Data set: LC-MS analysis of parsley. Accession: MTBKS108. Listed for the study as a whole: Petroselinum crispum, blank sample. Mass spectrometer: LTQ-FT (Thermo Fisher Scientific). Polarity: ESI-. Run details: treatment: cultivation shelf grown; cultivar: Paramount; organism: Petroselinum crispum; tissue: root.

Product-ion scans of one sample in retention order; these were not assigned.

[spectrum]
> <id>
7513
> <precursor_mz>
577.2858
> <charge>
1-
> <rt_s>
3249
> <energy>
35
#m/e	RA %
531.452	100
373.178	50
533.441	9
427.434	7
559.256	6
517.397	5
561.521	4
415.021	4
270.992	4
309.367	4
455.284	3
535.386	3
515.436	3
451.228	3

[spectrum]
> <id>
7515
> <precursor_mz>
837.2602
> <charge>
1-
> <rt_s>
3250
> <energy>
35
#m/e	RA %
525.328	100
311.057	29
511.249	19
687.316	15
807.362	10
669.302	4
495.154	3
655.327	3
463.186	2

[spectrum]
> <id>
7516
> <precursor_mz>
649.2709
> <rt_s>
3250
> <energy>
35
#m/e	RA %
605.419	100

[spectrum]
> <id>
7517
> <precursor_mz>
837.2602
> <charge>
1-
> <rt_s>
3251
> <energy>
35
#m/e	RA %
525.279	100
311.109	33
526.299	25
511.266	18
687.262	16
807.200	7
495.229	5
688.398	5
655.304	5
312.171	4
669.240	4
512.190	4
808.240	3
463.156	3

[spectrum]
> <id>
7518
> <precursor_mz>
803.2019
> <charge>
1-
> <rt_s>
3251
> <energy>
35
#m/e	RA %
759.283	100
785.357	11
758.647	10
756.517	9
743.530	7
770.322	7
741.343	6
784.539	6
740.699	6
681.094	6
738.928	5
729.103	5
673.837	4
595.149	4

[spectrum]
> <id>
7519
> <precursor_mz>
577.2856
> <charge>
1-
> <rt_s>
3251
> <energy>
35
#m/e	RA %
373.107	100
531.437	39
374.223	6
559.706	4
533.122	4
203.061	4
283.142	4
299.031	2
535.617	2
511.934	2
568.205	2

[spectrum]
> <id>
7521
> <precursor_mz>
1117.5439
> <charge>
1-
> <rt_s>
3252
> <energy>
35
#m/e	RA %
955.542	100
523.509	11
937.562	5
595.345	3
1099.640	3

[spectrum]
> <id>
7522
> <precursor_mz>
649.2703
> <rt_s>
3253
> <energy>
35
#m/e	RA %
605.327	100

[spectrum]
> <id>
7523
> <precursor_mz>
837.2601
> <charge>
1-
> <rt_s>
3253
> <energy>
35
#m/e	RA %
525.283	100
311.132	38
526.242	30
511.271	16
687.273	15
807.212	9
495.163	6
688.348	5
655.317	5
312.260	4
669.287	4
463.245	4
808.309	3
512.290	3

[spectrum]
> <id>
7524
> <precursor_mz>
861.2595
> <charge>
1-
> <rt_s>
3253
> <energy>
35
#m/e	RA %
503.172	100
443.211	34
359.160	30
401.194	10
343.959	4
517.183	3
431.083	3
817.425	2

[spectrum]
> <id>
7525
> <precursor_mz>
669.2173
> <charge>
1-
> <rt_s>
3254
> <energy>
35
#m/e	RA %
311.169	100
343.246	15
327.207	8
313.063	6
639.396	5
651.397	3
625.291	3
507.177	2
309.192	2

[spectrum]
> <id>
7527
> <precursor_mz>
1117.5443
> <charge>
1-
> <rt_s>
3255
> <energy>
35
#m/e	RA %
955.530	100
523.528	14
937.498	6
1099.514	5
595.328	3
731.617	2

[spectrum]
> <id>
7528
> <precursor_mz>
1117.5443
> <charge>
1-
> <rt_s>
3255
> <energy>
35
#m/e	RA %
955.548	100
956.527	91
523.446	15
524.579	8
938.517	6
937.479	6
1100.592	5
1099.538	3
595.369	3
732.589	2

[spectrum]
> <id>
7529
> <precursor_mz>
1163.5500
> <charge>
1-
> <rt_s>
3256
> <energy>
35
#m/e	RA %
1119.102	100
1145.865	65
1145.139	48
1032.931	47
1004.790	38
1115.635	34
1062.423	29
1109.724	29
785.134	26
891.601	23
1000.507	18
889.452	18
821.595	13
867.017	12

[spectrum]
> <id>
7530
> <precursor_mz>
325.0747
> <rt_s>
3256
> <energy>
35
#m/e	RA %
162.904	100
102.864	46
307.031	16
281.088	16
195.066	8
253.053	7
279.167	7
262.978	5
267.085	3
197.020	3
245.194	2
310.234	2
247.018	2
308.695	2

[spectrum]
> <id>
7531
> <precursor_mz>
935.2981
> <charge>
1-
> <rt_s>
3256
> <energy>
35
#m/e	RA %
917.212	100
727.552	25
899.352	19
739.185	19
905.438	18
815.400	18
912.778	16
891.542	15
431.726	13
849.305	12
875.132	11
753.791	10
820.348	9
380.413	8

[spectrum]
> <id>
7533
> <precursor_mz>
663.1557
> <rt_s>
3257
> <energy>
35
#m/e	RA %
619.457	100
618.126	54
645.247	31
390.374	29
617.046	28
631.719	23
536.467	20
590.508	14
389.298	11
519.436	11
487.667	10
233.120	8
558.395	7
571.352	7

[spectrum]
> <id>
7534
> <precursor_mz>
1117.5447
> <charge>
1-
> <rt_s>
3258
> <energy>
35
#m/e	RA %
956.542	100
955.577	82
523.503	12
524.483	8
938.533	8
937.441	6
1100.525	3
1099.906	3
894.721	3
595.359	2
596.414	2
731.532	2

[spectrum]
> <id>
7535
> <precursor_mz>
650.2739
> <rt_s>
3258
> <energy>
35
#m/e	RA %
606.451	100
605.438	4
434.928	2

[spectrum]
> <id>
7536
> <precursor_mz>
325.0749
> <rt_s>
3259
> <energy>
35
#m/e	RA %
162.977	100
102.891	51
281.152	29
307.318	18
253.075	11
279.106	8
283.289	7
195.086	6
310.132	5
166.214	4
289.332	3
282.130	3
263.114	3
203.208	2

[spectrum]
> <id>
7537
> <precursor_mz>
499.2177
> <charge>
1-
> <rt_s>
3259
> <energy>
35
#m/e	RA %
455.348	100
480.864	19
481.479	16
413.259	12
307.175	9
403.479	7
378.120	4
462.932	4
293.153	4
482.173	3
390.734	3
344.115	3
353.070	3
270.288	3

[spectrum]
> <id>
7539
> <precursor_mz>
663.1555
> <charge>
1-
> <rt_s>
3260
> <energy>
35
#m/e	RA %
618.343	100
619.361	79
617.173	69
645.380	26
417.313	21
480.681	20
457.323	20
627.473	13
644.496	11
624.338	9
305.313	9
446.312	8
447.388	8
294.910	7

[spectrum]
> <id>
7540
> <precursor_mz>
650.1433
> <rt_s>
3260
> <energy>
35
#m/e	RA %
605.428	100
606.366	28
628.012	2

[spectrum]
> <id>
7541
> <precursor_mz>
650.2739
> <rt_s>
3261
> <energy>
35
#m/e	RA %
606.348	100

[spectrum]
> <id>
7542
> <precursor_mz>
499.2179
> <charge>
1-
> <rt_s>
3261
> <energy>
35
#m/e	RA %
455.337	100
481.244	22
453.342	15
482.790	15
396.407	9
441.069	9
372.212	6
367.407	5
343.112	5
385.216	4
293.146	4
463.539	4
275.346	4
340.167	3

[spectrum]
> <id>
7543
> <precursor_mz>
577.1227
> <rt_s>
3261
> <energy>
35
#m/e	RA %
373.109	100

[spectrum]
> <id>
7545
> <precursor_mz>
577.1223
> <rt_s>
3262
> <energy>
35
#m/e	RA %
373.103	100
203.134	2

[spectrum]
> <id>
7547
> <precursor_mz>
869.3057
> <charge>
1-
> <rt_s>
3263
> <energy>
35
#m/e	RA %
596.273	100
851.156	66
740.435	57
825.424	35
564.356	30
306.062	30
304.166	21
739.831	20
272.187	17
291.199	12
254.115	10
308.141	5
288.114	4
823.444	4

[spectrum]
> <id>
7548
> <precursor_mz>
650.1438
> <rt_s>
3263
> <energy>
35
#m/e	RA %
605.374	100
606.400	52
603.562	4
631.552	4
545.978	4
618.415	3
431.401	3
505.030	2

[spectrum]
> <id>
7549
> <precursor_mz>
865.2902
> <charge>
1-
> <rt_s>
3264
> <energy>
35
#m/e	RA %
553.280	100
505.306	74
311.147	46
535.386	35
357.249	33
517.259	24
411.383	20
507.266	19
534.784	8
817.181	7
493.139	7
847.407	6
703.391	6
343.344	6

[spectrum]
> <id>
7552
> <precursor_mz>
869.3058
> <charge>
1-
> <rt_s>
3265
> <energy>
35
#m/e	RA %
596.250	100
740.259	77
851.389	61
564.322	30
272.118	29
304.127	27
291.186	26
825.322	24
306.202	23
740.879	9
578.259	7
562.077	7
850.322	7
824.117	5

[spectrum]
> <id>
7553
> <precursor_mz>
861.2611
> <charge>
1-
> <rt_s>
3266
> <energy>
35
#m/e	RA %
503.201	100
443.158	33
359.244	23
829.303	7
401.197	7
327.283	6
517.242	6
283.067	5
339.218	4
373.175	4
843.229	4
315.093	3
817.530	3
344.139	3

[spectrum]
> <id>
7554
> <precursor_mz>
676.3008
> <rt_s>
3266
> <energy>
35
#m/e	RA %
632.318	100
588.395	44
554.358	5

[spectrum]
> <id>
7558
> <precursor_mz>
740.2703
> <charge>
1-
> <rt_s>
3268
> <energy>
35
#m/e	RA %
564.304	100
722.308	87
704.249	76
272.118	29
306.142	22
692.251	19
680.329	18
622.317	18
254.055	17
640.358	15
721.691	11
696.091	10
563.647	9
678.421	8

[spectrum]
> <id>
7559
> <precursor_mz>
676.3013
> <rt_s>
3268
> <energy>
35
#m/e	RA %
632.273	100
588.371	40
554.483	6
631.270	4

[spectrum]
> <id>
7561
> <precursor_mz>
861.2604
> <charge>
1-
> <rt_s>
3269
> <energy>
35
#m/e	RA %
503.221	100
443.195	37
359.172	23
504.230	21
829.309	11
327.175	8
401.180	8
444.266	8
517.227	8
339.115	6
373.213	5
830.339	5
360.202	4
315.266	4

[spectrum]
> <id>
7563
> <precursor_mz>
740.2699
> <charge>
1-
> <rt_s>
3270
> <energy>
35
#m/e	RA %
564.179	100
704.285	76
722.363	67
272.175	22
306.097	17
622.335	16
721.653	16
680.171	14
640.425	14
692.369	11
254.148	10
678.365	8
696.476	7
695.425	3

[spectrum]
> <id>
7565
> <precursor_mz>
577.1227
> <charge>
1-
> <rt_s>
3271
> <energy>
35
#m/e	RA %
373.101	100
374.216	27
531.397	2

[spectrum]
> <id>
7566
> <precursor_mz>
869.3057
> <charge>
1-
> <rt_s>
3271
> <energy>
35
#m/e	RA %
598.245	100
742.278	71
853.272	66
597.317	52
564.363	50
741.370	38
852.345	34
306.176	34
272.182	31
304.134	31
565.578	17
305.333	15
596.312	12
566.378	11

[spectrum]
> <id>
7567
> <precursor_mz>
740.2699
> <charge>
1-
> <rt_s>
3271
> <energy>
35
#m/e	RA %
565.267	100
723.339	91
705.353	82
564.237	25
623.374	23
272.123	22
693.274	18
681.309	18
306.026	17
697.284	17
641.214	14
273.130	11
722.702	11
254.015	10

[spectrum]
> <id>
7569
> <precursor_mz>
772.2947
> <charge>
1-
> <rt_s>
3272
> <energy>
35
#m/e	RA %
740.169	100
564.330	14
754.095	12
727.568	9
728.551	6
722.300	5
306.061	5
652.359	4
692.391	4
704.556	3

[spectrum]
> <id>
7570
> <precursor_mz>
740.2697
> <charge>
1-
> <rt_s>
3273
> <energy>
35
#m/e	RA %
565.377	100
723.232	96
705.260	95
564.587	31
693.281	22
272.208	19
306.125	16
697.351	14
641.394	13
273.151	11
681.213	10
679.436	8
623.426	7
661.257	7

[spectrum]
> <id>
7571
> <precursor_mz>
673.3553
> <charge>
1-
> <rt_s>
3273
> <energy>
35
#m/e	RA %
629.350	100
585.562	84
584.937	4
655.511	4
483.447	3

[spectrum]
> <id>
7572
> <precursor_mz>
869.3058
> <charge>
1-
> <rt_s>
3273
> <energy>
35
#m/e	RA %
596.178	100
740.310	77
851.319	69
304.143	38
852.435	34
564.249	32
741.300	31
597.296	29
291.218	28
272.155	21
305.839	11
562.294	11
565.357	10
254.103	10

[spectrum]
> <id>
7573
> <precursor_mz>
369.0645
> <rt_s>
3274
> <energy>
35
#m/e	RA %
324.990	100
323.180	92
296.202	80
350.214	60
354.139	46
284.216	30
351.130	26
309.947	18
333.240	18
325.790	16
293.288	15
294.290	15
307.154	14
207.218	14

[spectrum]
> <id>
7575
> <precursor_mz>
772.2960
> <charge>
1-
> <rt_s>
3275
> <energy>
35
#m/e	RA %
740.130	100
722.145	13
564.225	12
727.516	10
652.136	4
754.434	3
728.330	2
596.039	2
678.391	2

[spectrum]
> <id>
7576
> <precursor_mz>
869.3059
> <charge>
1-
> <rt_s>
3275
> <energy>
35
#m/e	RA %
596.220	100
740.264	77
851.293	57
597.277	37
304.134	34
741.381	32
564.374	28
272.061	27
852.331	27
291.296	21
306.178	9
562.465	7
826.613	6
833.284	6

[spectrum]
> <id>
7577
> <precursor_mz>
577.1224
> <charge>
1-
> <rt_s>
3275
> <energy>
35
#m/e	RA %
373.141	100
374.155	40

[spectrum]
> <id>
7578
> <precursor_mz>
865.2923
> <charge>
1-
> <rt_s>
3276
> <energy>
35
#m/e	RA %
553.263	100
505.286	71
311.177	59
535.246	38
357.168	32
517.333	25
507.240	20
411.199	19
343.136	15
847.413	9
503.326	6
821.359	6
504.594	6
846.426	6

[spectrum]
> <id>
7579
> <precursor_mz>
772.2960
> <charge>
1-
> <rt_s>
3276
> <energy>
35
#m/e	RA %
741.199	100
575.312	39
729.198	18
723.268	12
755.291	10
565.321	8
564.062	5
306.105	5
737.117	5
307.258	4
284.282	4
587.308	4
593.219	3
653.416	3

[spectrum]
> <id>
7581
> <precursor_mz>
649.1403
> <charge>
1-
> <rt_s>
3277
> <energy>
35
#m/e	RA %
605.223	100
473.405	6
603.608	5
617.844	4
631.402	4
630.779	4
634.422	3
587.348	3
561.208	2
563.498	2
313.007	2
612.015	2
399.287	2
278.909	2

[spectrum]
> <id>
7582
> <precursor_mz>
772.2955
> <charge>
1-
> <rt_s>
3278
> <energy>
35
#m/e	RA %
741.128	100
729.279	26
575.283	25
565.396	14
723.135	5
564.317	5
755.324	4
693.359	4
724.418	3
754.544	3
687.394	3
728.051	3
653.187	2
652.253	2

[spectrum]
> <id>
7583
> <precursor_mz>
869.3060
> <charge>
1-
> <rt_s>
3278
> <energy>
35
#m/e	RA %
598.371	100
742.370	100
741.305	96
597.310	89
853.412	79
852.286	68
272.182	58
596.339	55
564.327	52
304.045	37
306.158	31
565.354	28
566.289	25
740.291	24

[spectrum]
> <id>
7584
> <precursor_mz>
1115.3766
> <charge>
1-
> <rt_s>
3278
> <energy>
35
#m/e	RA %
565.218	100
369.334	54
969.739	53
1071.360	50
1049.713	46
1078.499	42
598.428	42
750.963	39
463.398	38
934.939	38
722.718	33
547.451	31
729.519	27
703.152	23

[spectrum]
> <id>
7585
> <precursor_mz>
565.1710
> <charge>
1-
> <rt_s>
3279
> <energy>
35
#m/e	RA %
535.347	100
369.164	51
491.317	34
315.269	27
271.189	22
386.101	20
385.141	19
314.292	12
547.190	10
521.203	8
256.094	8
505.259	8
270.141	7
461.333	7

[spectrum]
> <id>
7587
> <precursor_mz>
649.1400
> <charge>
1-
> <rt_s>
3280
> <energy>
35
#m/e	RA %
605.297	100
473.470	12
631.435	7
630.650	5
639.764	4
529.307	4
543.033	3
417.375	3
375.394	3
602.731	3
313.383	3
633.195	3
401.293	2
607.159	2

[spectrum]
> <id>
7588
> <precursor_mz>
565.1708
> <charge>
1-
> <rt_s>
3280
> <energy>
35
#m/e	RA %
535.248	100
369.280	53
491.282	30
315.228	23
271.229	22
386.172	21
385.155	20
314.221	14
521.136	10
547.422	10
368.316	9
342.100	7
505.267	6
503.365	6

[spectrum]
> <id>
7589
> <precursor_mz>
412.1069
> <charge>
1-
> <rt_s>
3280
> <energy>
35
#m/e	RA %
162.063	100
368.140	42
394.210	10
283.317	9
389.382	6
388.297	6
384.275	5
349.360	5
221.063	5
312.332	4
205.966	4
351.305	3
361.338	3
393.176	3

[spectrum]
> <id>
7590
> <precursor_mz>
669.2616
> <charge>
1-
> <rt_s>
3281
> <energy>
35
#m/e	RA %
548.375	100
651.416	74
272.156	62
639.362	53
311.232	32
581.110	30
540.284	28
254.197	24
582.359	19
338.161	15
339.286	14
638.473	14
625.481	12
419.331	12

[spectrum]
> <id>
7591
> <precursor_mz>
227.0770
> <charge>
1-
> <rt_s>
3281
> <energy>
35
#m/e	RA %
181.081	100
209.042	5
183.119	4
207.173	3
